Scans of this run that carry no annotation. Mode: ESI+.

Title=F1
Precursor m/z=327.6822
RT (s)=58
MZ	RA
84.0454	6
84.0798	54
85.0840	6
86.0953	16
110.0707	100
111.0742	13
127.0879	8
129.1010	18
130.0491	4
136.0753	13
143.1178	4
155.0806	14
156.0768	13
159.0748	4
171.0755	4
181.1098	10
187.0719	6
192.0721	4
195.0847	6
195.1106	4
197.1027	6
209.0999	6
213.0995	5
213.1227	8
223.1077	13
227.1133	47
228.1189	6
230.1220	4
230.1466	5
240.1369	10
241.1169	4
257.0378	7
269.1593	4
298.1404	14
308.1699	4
319.1685	5
$$$$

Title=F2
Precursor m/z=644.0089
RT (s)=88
MZ	RA
129.0991	13
143.0824	17
147.0763	23
175.0838	12
175.1219	14
192.1096	11
244.1369	28
260.1223	10
272.1660	10
287.1381	11
320.0624	12
328.1106	17
340.1754	10
345.0923	12
352.1631	15
367.2035	10
376.6525	14
381.2039	10
386.0108	10
388.0598	10
389.6591	13
391.1425	11
444.0746	10
457.2157	27
486.2145	11
488.1915	12
490.1964	12
496.4689	10
546.2816	10
581.2460	14
583.0372	11
600.7795	18
602.0609	10
622.0189	12
641.3066	20
644.0080	100
$$$$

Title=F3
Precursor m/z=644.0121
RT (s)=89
MZ	RA
142.9378	9
147.0749	22
163.0772	11
175.0983	11
183.0765	11
199.0811	11
217.0819	10
224.1003	10
263.0894	10
304.1643	9
318.1327	15
325.0629	9
344.1552	10
355.1151	15
357.1780	12
432.1148	9
451.5373	9
456.2486	9
457.1939	13
470.1586	10
470.2534	12
485.1356	11
486.2143	33
488.2015	23
491.1444	11
492.1880	10
497.0692	10
502.2396	9
504.0348	9
512.2235	14
568.7726	11
598.2151	10
610.2476	11
626.2658	9
627.2675	10
644.0046	100
$$$$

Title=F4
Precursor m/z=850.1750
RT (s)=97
MZ	RA
86.0956	10
183.1454	2
229.1553	100
230.1572	20
231.1703	25
232.1676	3
622.0345	10
$$$$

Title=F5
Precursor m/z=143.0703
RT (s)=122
MZ	RA
82.9461	3
85.9604	2
89.0394	2
90.0293	2
90.0440	5
91.0530	35
92.0568	2
97.9665	5
99.0024	4
100.9421	2
102.9681	2
103.0502	3
105.0429	3
115.0535	100
115.9764	5
116.0510	7
117.0572	41
118.0627	12
120.0257	4
122.0191	2
126.0440	3
127.0505	9
128.0482	7
129.0576	3
134.0586	7
140.0487	3
141.0583	6
143.0725	76
$$$$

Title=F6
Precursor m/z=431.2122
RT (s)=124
MZ	RA
76.0410	6
86.0959	16
110.0648	9
114.0962	6
118.0677	9
144.0786	9
146.0580	21
148.0603	6
157.0981	30
159.0945	10
168.1095	6
170.0617	7
176.0694	6
183.1117	15
184.1176	6
185.0902	40
186.0946	6
188.0714	100
189.0753	11
197.1248	8
199.1062	14
205.0956	27
227.1047	21
229.1216	24
230.1222	7
237.1152	7
281.0629	6
296.1237	8
305.0334	8
305.0987	9
343.1816	6
343.9050	7
344.1826	19
373.1814	6
382.1763	6
416.2122	6
$$$$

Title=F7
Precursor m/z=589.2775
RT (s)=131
MZ	RA
86.0589	12
105.0666	6
115.0492	9
129.1020	13
155.1188	7
156.0836	10
171.0767	10
173.1306	11
185.0579	10
187.1068	100
202.0812	43
203.0652	6
233.0901	7
240.0932	7
257.1267	9
268.0949	22
270.0879	7
275.1339	9
276.1142	8
285.1201	58
286.0986	20
299.1272	7
303.1288	51
304.1254	8
310.1448	7
325.1135	7
356.1872	8
357.1801	10
358.1962	8
363.1805	10
375.1881	9
384.1884	18
385.1750	13
403.1844	10
404.1943	8
430.2336	11
$$$$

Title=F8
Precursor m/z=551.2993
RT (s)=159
MZ	RA
86.0950	10
110.0706	3
116.0683	5
120.0831	4
129.1015	5
136.0732	2
141.1012	6
155.1178	6
183.1128	6
200.1389	36
201.1437	4
213.1244	14
215.1384	7
217.1382	2
228.1343	15
229.1541	34
230.1202	2
230.1550	6
263.1396	3
286.1356	2
325.1830	6
326.2070	100
327.2112	12
389.2121	6
437.7349	20
438.2380	14
438.7375	4
548.3241	2
$$$$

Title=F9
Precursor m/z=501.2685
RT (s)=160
MZ	RA
86.0943	13
116.0676	5
127.0849	25
136.0756	69
155.0806	42
156.0822	4
169.1326	28
171.1139	6
181.0969	20
182.1024	4
184.1521	4
197.1293	22
209.0917	8
215.1389	100
216.1430	13
226.1525	5
230.1119	9
254.1498	7
258.1085	6
272.1596	25
273.1678	5
275.1059	5
276.1054	4
292.1292	34
293.1318	8
310.2137	12
326.1720	5
338.1366	10
339.2419	5
353.2075	5
367.2348	6
385.2472	5
404.1461	5
421.1700	16
421.2464	5
422.1725	5
$$$$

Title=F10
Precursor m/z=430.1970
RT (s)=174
MZ	RA
86.0964	4
199.1824	10
260.1368	3
261.1257	6
271.1283	3
287.1729	8
296.1618	5
310.1611	29
310.6639	8
311.1549	3
312.1592	4
316.1388	7
317.1401	6
330.1368	5
331.1412	3
333.6559	3
366.1765	3
371.6531	6
377.2056	3
380.1646	3
380.6620	100
381.1631	36
381.6728	9
383.1934	4
407.1929	4
407.2224	5
407.7002	5
423.1981	5
430.1979	49
$$$$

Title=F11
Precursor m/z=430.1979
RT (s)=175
MZ	RA
84.0436	7
154.0548	4
159.0900	4
188.0715	4
199.1814	6
215.1404	6
251.1272	3
262.1484	4
270.1309	6
287.1631	5
296.1635	7
310.1609	25
310.6618	15
311.1699	4
316.1523	4
318.1270	4
318.1961	4
326.0863	3
330.1349	6
340.0997	3
342.1472	4
343.6722	5
357.6587	7
361.4088	5
363.1475	3
371.6517	4
379.2037	3
380.6642	100
381.1666	27
381.6696	6
382.1389	3
382.1620	5
383.1933	6
407.1917	5
423.1934	15
430.1972	32
$$$$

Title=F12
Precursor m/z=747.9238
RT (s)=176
MZ	RA
86.0603	9
86.0945	16
145.0992	8
183.1119	10
187.0688	6
187.1051	6
200.1409	19
213.1237	100
214.1239	15
215.1338	13
226.1174	7
228.1304	7
301.1510	9
308.1953	9
341.1808	12
370.1722	6
396.1865	7
453.2468	7
478.2675	8
513.7843	6
527.7982	15
536.8076	7
545.7952	6
585.3194	10
598.3134	6
632.0942	6
633.8565	45
634.3574	41
634.8837	9
642.3673	6
647.9976	8
651.6826	8
685.3569	6
744.3746	12
745.4130	6
746.3887	11
$$$$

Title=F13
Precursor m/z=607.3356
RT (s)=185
MZ	RA
120.0787	12
129.1025	12
133.0610	15
173.1233	8
183.1500	11
185.1612	10
187.2071	7
195.1125	7
199.0771	8
213.0838	13
213.1651	20
214.1040	13
214.1695	7
217.1327	13
228.0965	8
229.0835	7
230.1133	100
235.1087	7
245.1301	15
261.1231	9
266.1154	8
337.2227	41
342.1497	7
344.1884	7
358.2135	12
365.2100	11
409.2188	8
416.1644	7
434.1895	8
463.0526	8
485.1749	7
528.9570	11
558.7566	7
563.8102	9
594.3206	19
600.2347	7
$$$$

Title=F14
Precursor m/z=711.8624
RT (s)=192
MZ	RA
84.0815	11
126.0538	10
140.1032	11
185.1635	16
211.1494	12
212.1472	10
227.1708	10
229.1571	15
230.1175	14
294.1826	16
295.1783	15
314.1281	16
331.1716	14
345.1465	12
391.2274	14
411.1899	10
428.2109	100
431.6992	10
477.1085	10
486.9299	10
512.3209	14
517.0704	13
576.2798	11
599.3243	14
617.3254	27
622.0264	11
644.0198	10
668.3070	10
673.3333	39
678.8196	10
685.8427	11
698.3922	13
699.3873	12
702.1116	10
702.9333	12
708.0294	18
$$$$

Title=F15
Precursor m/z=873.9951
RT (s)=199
MZ	RA
86.0946	9
110.0713	8
113.0689	9
122.0978	9
137.0831	8
155.0801	11
194.1096	10
197.1261	10
227.1611	10
263.1385	14
286.1433	17
360.1923	100
361.1920	46
373.1396	9
400.2112	11
453.2236	9
460.2426	9
475.2213	11
497.7773	21
514.2239	11
515.9779	10
544.4765	10
556.2452	10
603.8766	9
637.9233	10
661.3254	10
704.2689	9
717.8178	9
736.9103	17
787.3636	9
792.3448	10
809.3885	10
870.4437	10
871.4776	10
871.8580	9
872.4313	13
$$$$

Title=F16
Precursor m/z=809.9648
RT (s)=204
MZ	RA
84.0814	4
180.1091	2
195.1140	3
197.1299	4
200.1384	3
214.0846	3
238.1238	3
245.1149	4
263.1361	4
264.1581	3
283.1754	2
318.1285	3
327.2055	3
333.0607	4
341.1752	3
355.0464	10
356.0421	2
360.1925	100
361.1955	16
377.1596	3
387.1884	2
395.2636	3
399.9684	3
464.7021	3
495.2617	3
507.8188	3
512.7278	3
524.2355	3
557.9759	3
568.8027	3
641.3209	3
652.3333	3
695.7911	2
725.4301	4
737.8875	3
748.8268	4
$$$$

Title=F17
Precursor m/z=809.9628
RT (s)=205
MZ	RA
86.0962	6
157.1026	3
169.1297	5
183.1475	3
187.0690	3
195.1141	4
201.1375	3
204.0856	3
214.1246	4
228.1372	4
246.1439	5
263.1382	28
300.9928	3
360.1908	100
361.1935	38
362.2051	6
385.0502	3
390.2099	3
409.2434	4
416.2069	4
444.2274	3
460.2621	5
487.7207	5
537.3086	4
539.5015	3
616.8142	4
620.3415	7
628.2949	3
631.2856	4
638.3550	12
654.4315	3
667.0048	3
713.8395	3
742.8418	4
764.4403	6
767.3570	3
$$$$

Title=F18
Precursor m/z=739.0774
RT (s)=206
MZ	RA
101.0709	25
143.0795	12
162.0788	14
167.1198	16
169.1317	29
198.1100	13
213.1176	17
226.0840	12
243.1116	34
245.1141	100
246.1220	31
284.0955	13
288.9242	12
314.1725	15
339.1664	12
342.1761	19
355.1647	14
356.1936	21
358.2345	14
373.7321	15
398.8922	12
409.2356	23
436.1988	16
455.2670	27
486.2639	16
583.3250	63
585.3282	12
595.8416	24
600.1254	15
617.7573	16
638.3458	20
652.3804	12
656.9799	12
682.8369	14
734.6823	17
736.4177	15
$$$$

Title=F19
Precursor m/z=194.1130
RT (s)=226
MZ	RA
82.9783	4
84.9598	7
98.0594	12
100.0268	5
107.0501	27
113.9386	4
124.1105	3
130.9344	4
133.0641	5
135.0432	100
135.0993	3
152.8999	4
175.9670	3
$$$$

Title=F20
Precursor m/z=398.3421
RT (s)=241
MZ	RA
76.9326	10
115.9603	7
130.9993	8
136.0321	7
162.0276	9
169.0007	8
186.1196	9
194.9041	7
222.8977	7
225.0544	7
240.8061	9
240.9903	7
242.9380	8
253.9894	7
267.8736	6
269.9347	10
279.0992	4
282.0228	9
288.0520	7
288.9815	8
289.9272	4
291.0646	12
292.9553	8
294.1611	10
295.9572	5
316.8901	5
317.9108	8
320.9417	5
327.9772	8
329.9618	7
348.8387	7
358.2357	7
369.9312	9
398.3407	100
$$$$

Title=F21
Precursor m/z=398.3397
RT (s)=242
MZ	RA
86.0907	5
115.9602	14
121.0631	8
132.9962	4
133.9996	8
140.1129	7
144.0665	6
164.9834	5
173.0159	3
174.9369	4
179.0037	5
213.0540	6
222.9492	10
223.0741	7
224.9097	4
230.0850	6
261.9295	4
267.1173	6
268.0747	6
268.8512	5
268.9599	4
280.9007	4
303.2252	7
311.2285	5
320.9164	6
323.0210	11
332.2176	8
342.0077	4
351.9604	4
353.9580	4
371.2792	7
393.9652	5
398.3430	100
$$$$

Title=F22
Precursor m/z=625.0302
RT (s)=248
MZ	RA
331.9530	2
393.9696	4
413.9748	2
415.9730	3
455.9851	3
475.9928	4
477.9896	7
540.0049	17
558.0182	6
622.0291	100
623.0319	18
$$$$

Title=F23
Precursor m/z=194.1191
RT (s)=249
MZ	RA
80.0483	6
84.9190	7
101.9402	5
107.0290	10
107.0486	80
108.0698	8
109.0761	7
111.0894	7
122.0754	7
126.0567	7
135.0430	100
139.0068	6
150.0104	6
150.0789	7
152.1034	6
164.0147	7
192.1021	8
194.1193	19
$$$$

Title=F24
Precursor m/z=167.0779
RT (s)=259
MZ	RA
84.0820	10
84.9589	100
86.0685	5
98.0593	5
103.0534	6
107.0458	3
115.0036	7
120.0793	30
121.0803	8
124.0853	10
125.0903	6
140.0282	5
154.0487	6
$$$$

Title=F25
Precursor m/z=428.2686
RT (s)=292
MZ	RA
147.1176	4
199.1471	2
213.1614	3
227.1414	2
227.1814	2
241.1919	3
245.1544	5
254.2023	2
319.2427	2
337.2521	6
355.2634	100
356.2655	28
357.2699	5
373.2747	5
411.2227	5
$$$$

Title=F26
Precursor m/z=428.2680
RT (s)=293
MZ	RA
145.1002	4
147.1158	4
159.1174	4
187.1476	3
199.1473	3
213.1627	4
215.1817	2
227.1791	2
245.1546	6
247.1666	2
259.1709	2
319.2427	3
337.2519	5
338.2592	2
355.2632	100
356.2665	34
357.2718	3
373.2742	7
411.2202	6
$$$$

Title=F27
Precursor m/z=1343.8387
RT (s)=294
MZ	RA
431.2753	33
432.2813	11
839.5649	100
840.5676	50
841.5689	12
842.5693	3
$$$$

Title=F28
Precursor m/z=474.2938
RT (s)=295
MZ	RA
96.0907	4
140.0654	5
159.1147	9
161.1319	4
175.1480	6
195.1454	4
224.9930	4
238.1682	4
243.2161	4
245.1493	7
282.1971	4
295.9961	4
313.2222	4
337.2516	8
355.0231	4
355.2656	76
356.2654	19
357.2610	3
392.8701	5
410.2565	5
417.2382	6
429.2323	5
431.0963	5
431.2760	100
432.2786	42
433.2901	7
435.2514	6
437.2493	9
438.2442	4
447.2439	44
448.2481	11
449.2422	4
449.2814	13
465.2498	44
466.2589	14
472.2984	4
$$$$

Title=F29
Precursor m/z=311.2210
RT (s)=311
MZ	RA
79.0515	8
81.0168	6
108.0373	10
116.0011	5
126.0905	9
142.9378	11
143.0197	10
149.0918	9
156.0676	7
158.9277	16
167.0589	8
174.9014	7
174.9284	7
185.0767	7
195.7758	4
202.8983	8
208.9236	6
210.8991	8
211.0457	15
211.0888	11
214.9236	8
214.9586	8
215.1139	7
228.0625	8
248.8992	4
257.0751	8
262.8866	10
263.0444	4
265.0932	8
266.9099	6
268.0931	9
311.2191	100
$$$$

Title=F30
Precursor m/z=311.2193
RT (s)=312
MZ	RA
84.9566	5
86.0954	8
95.0592	6
95.0811	5
104.0568	11
120.0795	9
121.0567	6
125.0196	9
158.9976	7
162.9810	7
175.0249	6
180.9273	8
186.9254	8
193.0312	8
204.9061	5
204.9342	7
205.9396	5
223.1086	7
229.0611	10
229.1025	5
249.9157	7
260.9376	8
265.1744	9
270.8490	6
274.0287	8
282.0781	5
290.9684	5
311.2204	100
$$$$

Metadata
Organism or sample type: Prevotella amnii
MS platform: maXis
This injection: strain: Prevotella amnii CRIS 21A_A; method: polar C18 reverse phase, positive ESI, maXis Q-ToF; material: bacterial culture; time: 72 h anaerobic incubation; extract: methanol; medium: reinforced clostridial medium with bile salts
Study: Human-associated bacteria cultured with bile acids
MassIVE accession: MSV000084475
